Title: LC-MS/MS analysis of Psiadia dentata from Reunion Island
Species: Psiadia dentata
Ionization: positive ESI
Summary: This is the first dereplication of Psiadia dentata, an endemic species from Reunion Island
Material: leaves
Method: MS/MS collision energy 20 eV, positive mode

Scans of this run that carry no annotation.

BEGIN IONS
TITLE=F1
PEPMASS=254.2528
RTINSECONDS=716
235.171 30
207.174 29
205.159 24
199.148 41
187.148 31
175.148 24
173.133 26
161.133 37
159.117 39
149.133 33
147.117 64
145.101 37
137.096 43
135.117 35
133.102 45
121.102 50
119.086 35
111.081 33
109.102 78
109.065 32
107.085 61
105.070 36
97.101 100
95.086 94
93.070 27
81.070 53
72.045 29
69.070 30
END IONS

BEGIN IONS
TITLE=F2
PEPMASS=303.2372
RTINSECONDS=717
286.225 17
285.221 100
273.221 15
268.214 12
267.211 66
259.206 63
257.226 20
255.211 29
246.194 14
245.190 84
241.195 27
228.183 11
227.180 68
225.164 15
201.164 49
199.148 12
191.144 14
185.132 14
175.149 12
173.133 12
159.117 14
147.117 20
145.101 16
133.101 13
109.101 19
107.086 13
95.086 25
81.070 14
END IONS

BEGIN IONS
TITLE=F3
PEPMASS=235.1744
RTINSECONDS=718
217.159 10
194.126 9
193.123 66
189.164 9
179.107 12
177.128 11
175.112 11
163.112 6
159.117 7
153.091 10
151.112 12
147.117 11
138.100 10
137.096 100
133.102 13
123.081 33
121.101 8
119.086 11
109.101 14
109.065 8
107.086 18
105.070 13
95.086 20
93.070 14
81.070 23
69.070 14
57.034 7
55.054 7
END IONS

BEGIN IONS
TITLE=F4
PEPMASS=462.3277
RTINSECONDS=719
359.258 6
304.235 11
303.232 54
286.225 18
285.221 79
274.225 4
273.222 21
268.215 8
267.211 40
260.209 5
259.206 28
257.227 17
256.214 6
255.211 30
246.194 19
245.190 100
241.195 13
229.195 8
228.183 7
227.180 36
225.164 4
202.167 3
201.164 22
191.143 6
109.102 5
95.086 9
83.049 3
81.070 4
END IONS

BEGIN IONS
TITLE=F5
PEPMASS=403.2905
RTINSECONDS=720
359.257 5
304.235 12
303.232 64
286.225 22
285.221 100
274.224 10
273.221 61
268.214 10
267.211 50
260.210 5
259.206 32
257.226 13
256.215 6
255.211 35
246.194 9
245.190 55
241.195 15
229.195 8
227.179 22
201.164 20
191.143 7
147.117 4
145.101 5
109.102 7
101.060 6
95.086 12
83.049 7
81.070 5
END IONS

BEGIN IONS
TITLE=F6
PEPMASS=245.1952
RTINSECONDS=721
243.251 13
242.248 27
228.184 12
227.179 62
203.180 16
202.167 17
201.164 100
199.148 9
185.133 10
171.117 8
161.133 5
159.117 20
157.102 5
147.117 14
145.101 14
143.086 4
133.101 14
131.086 11
121.101 5
119.085 7
109.101 8
107.086 12
105.070 14
97.064 6
95.086 15
93.070 6
81.070 14
69.070 6
END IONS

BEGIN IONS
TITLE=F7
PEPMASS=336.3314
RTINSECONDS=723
320.303 22
319.299 100
302.293 13
301.289 54
175.149 15
161.133 17
149.133 16
147.117 17
137.133 16
135.117 24
133.101 18
128.107 14
123.117 31
121.102 20
114.091 19
111.117 21
109.101 55
107.086 13
100.076 15
97.101 49
95.085 68
83.086 50
81.070 64
71.086 19
69.070 47
67.054 26
57.070 20
55.055 19
END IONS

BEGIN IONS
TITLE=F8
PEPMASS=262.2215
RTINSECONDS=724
260.202 4
220.206 3
219.174 3
218.190 14
204.183 16
203.179 100
202.168 3
201.164 11
193.050 3
175.148 7
173.132 3
163.149 3
161.132 8
159.116 9
147.117 13
145.102 5
135.117 3
133.101 7
123.117 6
121.101 7
119.086 10
109.101 16
107.085 8
105.070 6
95.086 16
93.070 4
81.070 9
60.045 5
END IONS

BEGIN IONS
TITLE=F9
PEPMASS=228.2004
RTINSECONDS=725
193.160 5
175.148 19
151.112 8
149.133 8
147.116 7
137.096 6
133.101 14
123.117 17
123.080 7
121.100 5
119.086 9
111.081 8
110.104 6
109.101 79
107.085 11
99.081 5
97.101 18
96.089 9
95.086 100
93.070 14
91.054 5
85.064 5
83.086 27
81.070 39
79.054 6
69.070 19
67.055 28
55.055 16
END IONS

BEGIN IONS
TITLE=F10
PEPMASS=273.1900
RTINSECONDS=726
271.241 3
271.207 6
255.210 5
229.197 5
216.183 4
215.179 22
213.163 4
209.044 100
202.169 3
201.163 13
199.148 3
194.021 6
187.149 4
181.089 9
180.080 6
173.132 8
159.117 10
149.131 4
147.117 6
145.102 10
133.101 6
121.102 4
119.085 4
109.101 4
107.085 4
105.069 3
95.086 3
69.070 7
END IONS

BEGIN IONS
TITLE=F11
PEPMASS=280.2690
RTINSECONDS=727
263.236 7
245.226 3
219.174 3
211.049 5
210.048 28
209.044 100
201.164 7
195.025 4
194.021 11
177.127 3
161.133 3
159.117 4
149.133 3
147.116 4
135.118 3
133.102 3
123.117 4
121.101 4
119.086 3
114.092 3
109.101 6
107.086 4
97.101 4
95.085 10
83.086 5
81.069 6
69.070 8
55.055 3
END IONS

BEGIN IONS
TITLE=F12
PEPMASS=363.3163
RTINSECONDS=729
363.311 11
257.247 2
196.126 4
195.122 49
177.112 15
169.195 8
151.097 10
134.089 4
133.086 63
127.149 3
113.133 4
111.117 3
107.070 13
99.117 5
97.101 3
90.063 4
89.060 100
85.101 16
73.065 3
71.086 18
57.070 20
45.034 22
END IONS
